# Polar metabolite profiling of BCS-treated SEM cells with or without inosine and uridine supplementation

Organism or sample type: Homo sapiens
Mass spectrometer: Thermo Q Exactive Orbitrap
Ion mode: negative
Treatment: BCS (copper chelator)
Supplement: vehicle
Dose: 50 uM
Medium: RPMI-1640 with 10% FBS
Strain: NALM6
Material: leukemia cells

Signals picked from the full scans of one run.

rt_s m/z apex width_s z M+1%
578 164.036 7.4e4 8 - -
580 116.037 2.4e5 51 - -
580 369.988 1.6e5 17 - -
580 229.036 1.5e5 26 - -
580 422.075 1.1e5 10 - -
580 202.036 1.0e5 26 - -
580 442.074 1.0e5 19 - -
580 216.929 9.0e4 16 - -
580 493.945 7.1e4 10 - -
581 194.947 3.1e5 19 - -
581 513.090 1.3e5 24 - -
581 489.993 1.1e5 15 - -
582 483.080 1.5e5 17 - -
582 379.021 1.2e5 10 - -
582 199.171 1.1e5 27 - -
582 111.021 8.6e4 10 - -
583 337.041 9.0e5 16 1 16
583 369.031 4.6e5 14 - -
583 579.963 2.7e5 35 - -
583 172.959 1.9e5 20 - -
583 291.036 1.7e5 37 - -
583 167.003 1.4e5 12 - -
584 593.189 2.6e5 16 - -
584 580.956 1.8e5 34 - -
584 359.026 7.9e4 22 - -
585 363.002 1.9e6 10 1 11
585 394.031 1.6e6 14 - -
585 332.031 1.1e6 12 - -
585 350.042 9.9e5 13 - -
585 71.014 8.8e5 9 - -
585 309.046 3.9e5 19 - -
585 396.971 2.5e5 40 - -
585 321.027 2.5e5 15 - -
585 203.001 2.3e5 15 - -
585 277.037 2.2e5 14 - -
585 183.014 2.1e5 67 - -
585 295.885 1.9e5 41 - -
585 279.072 1.6e5 17 - -
585 387.042 1.6e5 12 - -
585 437.074 1.6e5 20 - -
585 366.998 1.2e5 9 - -
585 334.046 1.1e5 12 - -
585 236.988 1.1e5 8 - -
585 102.020 9.2e4 10 - -
585 188.021 8.3e4 12 - -
585 181.026 7.7e4 7 - -
587 348.026 1.7e6 16 - -
587 376.021 1.5e6 14 - -
587 161.047 1.1e6 19 - -
587 578.960 1.0e6 34 - -
587 318.015 9.7e5 9 - -
587 317.032 9.6e5 12 - -
587 305.032 6.8e5 13 - -
587 274.025 6.3e5 9 - -
587 362.005 4.3e5 12 - -
587 360.026 4.2e5 14 - -
587 316.036 3.0e5 10 - -
587 159.012 2.3e5 12 - -
587 410.988 2.0e5 14 - -
587 247.027 2.0e5 14 - -
587 379.965 1.8e5 26 - -
587 308.992 1.6e5 7 - -
588 361.022 1.6e6 14 1 15
588 273.073 6.1e5 13 - -
588 345.058 4.0e5 14 - -
588 239.078 2.4e5 13 - -
588 465.069 2.0e5 14 - -
588 243.062 1.9e5 16 - -
588 304.036 1.9e5 15 - -
588 132.975 1.9e5 14 - -
588 281.051 1.7e5 15 - -
588 201.039 1.5e5 10 - -
588 379.007 9.4e4 10 - -
588 458.902 9.2e4 10 - -
588 143.036 8.5e4 12 - -
589 289.033 8.5e5 19 - -
589 131.036 3.2e5 21 - -
589 347.002 1.8e5 9 - -
589 100.986 1.4e5 45 - -
589 381.981 1.3e5 35 - -
589 463.053 1.3e5 20 - -
589 221.067 1.2e5 10 - -
589 491.048 1.2e5 17 - -
589 151.995 9.0e4 12 - -
589 231.051 8.6e4 10 - -
590 168.992 1.8e6 10 - -
590 445.053 4.6e5 13 - -
590 521.059 3.9e5 17 - -
590 133.020 3.2e5 16 - -
590 481.064 3.1e5 16 - -
590 564.963 2.3e5 9 - -
590 359.006 1.5e5 8 - -
590 315.017 1.5e5 9 - -
590 404.028 1.3e5 10 - -
590 162.050 1.1e5 10 - -
590 463.072 1.1e5 16 - -
590 405.047 1.1e5 19 - -
590 365.073 7.2e4 9 - -
591 78.959 7.4e5 14 - -
591 157.016 2.4e5 10 - -
591 507.043 2.0e5 9 - -
591 391.088 1.8e5 20 - -
591 579.102 1.8e5 14 - -
591 257.030 1.8e5 22 - -
591 509.059 1.6e5 24 - -
591 197.978 1.4e5 6 - -
591 538.073 1.4e5 10 - -
591 181.015 1.0e5 7 - -
592 365.036 1.2e6 13 1 15
592 467.085 3.0e5 19 1 22
592 174.014 2.8e5 19 - -
592 185.010 2.7e5 44 - -
592 259.046 2.0e5 17 - -
592 442.087 1.9e5 20 - -
592 215.033 1.3e5 15 - -
592 425.094 1.1e5 9 - -
592 520.062 1.0e5 8 - -
592 156.031 1.0e5 26 - -
592 82.030 9.9e4 20 - -
592 290.036 8.4e4 8 - -
594 321.046 1.3e6 14 - -
594 461.057 3.4e5 12 - -
594 395.063 2.3e5 8 - -
594 335.976 2.1e5 22 - -
594 156.014 1.2e5 20 - -
594 426.982 1.1e5 7 - -
594 276.987 1.1e5 13 - -
594 540.072 1.0e5 6 - -
594 171.989 8.6e4 8 - -
595 323.062 1.4e6 40 1 17
595 537.054 6.7e5 10 - -
595 389.017 4.8e5 10 1 22
595 427.042 2.8e5 9 - -
595 536.057 1.7e5 10 - -
595 421.024 1.2e5 12 - -
595 288.975 9.4e4 8 - -
595 466.089 8.8e4 8 - -
596 303.036 7.0e5 17 - -
596 307.031 1.7e5 15 - -
596 153.993 7.1e4 8 - -
597 326.973 2.7e5 15 - -
597 156.003 1.0e5 7 - -
597 108.005 7.1e4 6 - -
597 121.042 6.7e4 8 - -
599 130.024 4.8e5 7 - -
599 207.003 4.3e5 12 - -
599 273.025 3.9e5 14 - -
599 310.988 2.7e5 52 - -
599 91.022 1.9e5 8 - -
599 465.088 1.9e5 13 - -
601 459.000 6.3e5 13 - -
601 452.992 3.4e5 22 - -
601 249.062 2.7e5 10 - -
601 497.055 2.4e5 10 - -
601 531.084 1.9e5 14 - -
601 322.050 1.9e5 16 - -
601 362.993 1.6e5 12 - -
602 228.997 1.3e6 50 - -
602 457.996 6.0e5 24 - -
602 278.056 3.6e5 27 - -
602 379.088 3.1e5 86 - -
602 483.043 2.3e5 6 - -
602 351.027 2.2e5 21 - -
602 536.959 1.6e5 8 - -
602 205.160 1.5e5 38 - -
602 115.078 1.0e5 8 - -
603 307.048 1.4e6 24 - -
603 306.051 3.4e5 22 - -
603 365.084 3.4e5 20 - -
603 333.066 2.0e5 15 - -
603 171.031 1.9e5 17 - -
603 193.008 1.4e5 26 - -
604 279.052 1.4e6 42 - -
604 72.993 1.0e6 15 - -
604 217.036 7.0e5 20 - -
604 105.758 5.3e5 32 - -
604 527.066 2.8e5 13 - -
604 114.057 2.5e5 14 - -
604 453.994 1.8e5 13 - -
604 248.973 1.4e5 17 - -
605 438.982 1.6e6 14 - -
605 647.006 1.3e6 12 1 30
605 565.048 1.0e6 13 - -
605 218.024 3.3e5 17 - -
605 89.006 2.9e5 5 - -
605 101.005 2.7e5 35 - -
605 290.007 2.5e5 30 - -
605 713.505 2.2e5 23 - -
605 519.190 1.9e5 7 - -
606 332.062 1.3e6 17 - -
606 534.969 1.1e6 12 - -
606 261.025 6.1e5 15 - -
606 76.012 1.9e5 10 - -
606 307.026 1.8e5 14 - -
606 117.017 1.5e5 23 - -
608 135.073 1.7e6 12 - -
608 87.009 1.3e6 8 - -
608 422.999 1.3e6 30 - -
608 195.052 3.9e5 15 - -
608 423.250 3.9e5 15 - -
608 421.996 3.7e5 34 - -
608 207.093 2.1e5 12 - -
608 101.003 2.0e5 29 - -
608 275.013 1.8e5 42 - -
608 322.980 1.7e5 20 - -
609 135.038 1.3e6 22 - -
609 157.013 1.1e6 26 - -
609 416.040 6.9e5 16 1 27
609 319.044 4.8e5 14 - -
609 422.056 4.7e5 31 - -
609 602.987 4.2e5 15 - -
609 206.937 2.2e5 23 - -
609 439.984 2.0e5 15 - -
609 169.015 1.7e5 7 - -
610 78.959 5.9e5 15 - -
610 152.990 5.5e5 8 - -
610 424.055 4.8e5 31 1 29
610 535.971 3.6e5 16 - -
610 392.903 3.0e5 17 - -
611 135.074 1.2e6 10 - -
611 422.793 4.6e5 20 - -
611 311.062 4.4e5 21 - -
611 228.984 3.4e5 20 - -
611 88.986 3.1e5 32 - -
611 281.051 1.7e5 27 - -
611 229.987 1.5e5 13 - -
611 82.030 1.5e5 28 - -
611 308.051 1.5e5 19 - -
612 175.036 9.1e5 5 - -
612 367.486 6.5e5 17 2 36
612 134.049 5.5e5 54 - -
612 264.474 5.2e5 10 - -
612 422.984 5.1e5 27 - -
612 289.115 4.6e5 13 - -
612 89.006 3.0e5 5 - -
612 138.039 2.9e5 13 - -
612 178.993 2.5e5 27 - -
612 116.037 2.0e5 21 - -
612 259.977 1.6e5 30 - -
612 137.026 1.4e5 99 - -
613 99.009 1.1e6 64 - -
613 545.968 3.6e5 20 - -
613 402.995 2.3e5 12 - -
613 587.979 2.3e5 20 - -
613 516.973 2.1e5 8 - -
613 86.025 2.0e5 34 - -
613 81.778 1.1e5 9 - -
615 426.021 1.4e6 14 1 19
615 379.066 5.6e5 17 - -
615 368.486 2.3e5 9 - -
615 243.015 1.8e5 14 - -
615 442.087 1.6e5 33 - -
615 393.981 1.3e5 6 - -
616 87.009 1.1e6 13 - -
616 362.051 4.5e5 14 - -
616 211.002 2.5e5 10 - -
617 308.978 4.8e5 13 - -
617 71.014 4.5e5 14 - -
617 423.260 3.7e5 22 - -
617 114.021 2.7e5 16 - -
617 533.205 1.3e5 24 - -
618 363.068 3.0e5 21 - -
618 365.043 2.9e5 12 - -
618 98.967 2.4e5 44 - -
618 258.985 1.4e5 9 - -
618 263.058 1.4e5 20 - -
618 106.024 9.6e4 10 - -
619 309.046 1.2e6 19 - -
619 112.989 6.8e5 16 - -
619 407.083 1.9e5 9 - -
619 580.026 1.6e5 19 - -
619 161.047 1.6e5 12 - -
620 158.011 3.0e5 13 - -
620 188.983 2.7e5 19 - -
620 317.015 2.0e5 6 - -
620 113.037 1.7e5 9 - -
620 156.031 1.7e5 6 - -
620 405.040 1.6e5 9 - -
620 349.054 1.5e5 7 - -
620 537.054 1.1e5 21 - -
620 417.041 1.1e5 16 - -
621 152.990 5.0e5 16 - -
621 483.043 3.5e5 22 - -
621 247.046 1.6e5 24 - -
621 136.005 1.1e5 51 - -
623 259.022 7.9e5 14 - -
623 189.022 2.9e5 28 - -
623 88.040 2.8e5 17 - -
623 164.029 2.1e5 23 - -
623 297.883 1.9e5 36 - -
623 135.015 1.4e5 22 - -
623 172.026 1.3e5 8 - -
623 174.014 1.0e5 6 - -
624 352.041 2.7e5 37 - -
624 137.038 1.6e5 23 - -
624 379.007 1.5e5 43 - -
624 128.008 1.3e5 21 - -
624 326.188 1.3e5 33 - -
624 704.005 1.2e5 9 - -
624 309.992 1.1e5 22 - -
624 260.992 9.8e4 42 - -
624 423.112 9.4e4 9 - -
625 157.027 3.0e5 15 - -
625 373.100 2.1e5 16 - -
625 461.057 1.9e5 28 - -
625 241.012 1.7e5 15 - -
625 202.036 1.5e5 23 - -
625 139.005 1.1e5 21 - -
625 76.012 1.0e5 21 - -
626 76.970 4.5e5 138 - -
626 357.970 3.5e5 13 - -
626 360.105 2.5e5 10 - -
626 342.076 1.9e5 13 - -
627 467.046 3.4e5 8 - -
627 263.041 2.5e5 17 - -
627 129.057 9.9e4 34 - -
628 117.021 1.3e6 7 - -
628 112.989 5.6e5 18 - -
628 372.003 5.0e5 15 - -
628 557.081 2.4e5 21 - -
628 465.088 2.1e5 21 - -
628 353.008 1.9e5 16 - -
628 248.973 1.3e5 28 - -
628 453.993 9.5e4 35 - -
628 603.991 8.8e4 25 - -
630 96.970 1.4e6 60 - -
630 143.109 1.5e5 10 - -
630 84.009 1.3e5 15 - -
630 456.102 9.9e4 9 - -
631 341.073 1.2e6 17 - -
631 135.073 4.9e5 21 - -
631 72.993 3.3e5 5 - -
631 197.003 1.6e5 40 - -
631 299.041 1.3e5 22 - -
631 276.987 1.3e5 16 - -
631 393.981 1.2e5 51 - -
631 338.966 1.1e5 9 - -
631 221.031 1.1e5 19 - -
631 99.020 9.3e4 6 - -
631 207.095 6.6e4 10 - -
632 676.091 6.9e5 15 1 24
632 422.967 1.6e5 8 - -
632 335.061 1.1e5 6 - -
632 115.041 1.1e5 76 - -
632 184.980 1.0e5 27 - -
632 505.084 9.6e4 7 - -
632 509.059 8.6e4 25 - -
633 184.987 5.3e5 21 - -
633 422.797 1.6e5 21 - -
633 295.031 1.1e5 14 - -
633 139.024 1.0e5 23 - -
633 519.190 9.5e4 8 - -
633 168.014 9.3e4 32 - -
634 241.060 1.8e5 21 - -
634 667.023 1.3e5 23 - -
634 206.031 1.3e5 20 - -
634 145.052 1.0e5 23 - -
634 407.083 9.5e4 12 - -
634 227.202 9.4e4 13 - -
634 111.021 8.8e4 22 - -
634 308.051 6.9e4 11 - -
634 219.032 6.8e4 9 - -
635 422.791 1.7e5 15 - -
635 154.976 1.5e5 17 - -
635 85.004 1.1e5 30 - -
635 423.247 1.1e5 16 - -
635 244.970 9.8e4 23 - -
635 118.006 8.0e4 22 - -
637 71.014 3.3e5 14 - -
637 149.010 3.1e5 12 - -
637 291.016 2.7e5 18 - -
637 319.011 2.0e5 15 - -
637 368.977 1.6e5 16 - -
637 168.031 9.1e4 20 - -
637 336.327 9.0e4 13 - -
637 440.071 8.0e4 18 - -
637 340.204 7.2e4 19 - -
637 100.012 6.9e4 9 - -
637 87.020 6.7e4 7 - -
638 235.046 7.1e5 14 - -
638 263.021 3.9e5 15 - -
638 275.041 3.2e5 25 - -
638 246.990 2.2e5 9 - -
638 238.979 1.2e5 41 - -
638 111.029 9.3e4 9 - -
638 139.016 7.5e4 14 - -
638 157.088 7.3e4 14 - -
639 117.021 1.3e6 7 - -
639 451.073 2.3e5 23 - -
639 262.025 1.2e5 12 - -
639 73.029 1.1e5 13 - -
639 232.041 7.6e4 11 - -
639 321.027 7.6e4 6 - -
639 274.003 5.9e4 15 - -
640 295.885 2.4e5 36 - -
640 440.085 1.1e5 8 - -
640 540.088 8.9e4 16 - -
640 146.019 8.6e4 35 - -
640 312.172 8.3e4 40 - -
640 101.061 8.0e4 9 - -
